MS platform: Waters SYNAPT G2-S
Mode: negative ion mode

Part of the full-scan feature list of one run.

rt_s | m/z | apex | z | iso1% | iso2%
145 | 244.979 | 2.5e2 | - | - | -
145 | 162.023 | 2.3e2 | - | - | -
146 | 661.184 | 1.9e3 | 1 | 32 | -
146 | 415.162 | 1.7e3 | - | - | -
146 | 347.136 | 1.5e3 | - | - | -
146 | 203.129 | 7.7e2 | - | - | -
146 | 483.004 | 5.7e2 | - | - | -
146 | 281.102 | 4.1e2 | - | - | -
146 | 498.998 | 2.2e2 | - | - | -
146 | 361.150 | 1.8e2 | - | - | -
147 | 173.995 | 1.3e3 | - | - | -
147 | 213.078 | 1.1e3 | - | - | -
147 | 137.024 | 1.0e3 | - | - | -
147 | 236.060 | 1.0e3 | - | - | -
147 | 245.330 | 6.9e2 | - | - | -
147 | 1017.138 | 4.4e2 | 1 | 78 | -
147 | 738.102 | 4.0e2 | - | - | -
147 | 412.080 | 3.5e2 | - | - | -
147 | 484.989 | 3.5e2 | - | - | -
147 | 252.089 | 3.2e2 | - | - | -
147 | 777.005 | 2.8e2 | - | - | -
147 | 359.133 | 2.8e2 | - | - | -
147 | 261.135 | 2.2e2 | - | - | -
148 | 811.143 | 7.3e2 | 1 | 59 | -
148 | 245.261 | 5.5e2 | - | - | -
148 | 245.589 | 5.4e2 | - | - | -
148 | 544.956 | 5.4e2 | - | - | -
148 | 565.123 | 5.1e2 | - | - | -
148 | 755.083 | 4.9e2 | - | - | -
148 | 984.117 | 4.4e2 | - | - | -
148 | 245.282 | 3.9e2 | - | - | -
148 | 1041.107 | 3.2e2 | - | - | -
148 | 526.996 | 2.9e2 | - | - | -
148 | 401.148 | 2.7e2 | - | - | -
149 | 245.532 | 9.0e2 | - | - | -
149 | 1001.145 | 7.9e2 | 1 | 46 | -
149 | 259.028 | 7.2e2 | - | - | -
149 | 245.573 | 6.4e2 | - | - | -
149 | 245.398 | 6.3e2 | - | - | -
149 | 538.072 | 4.5e2 | - | - | -
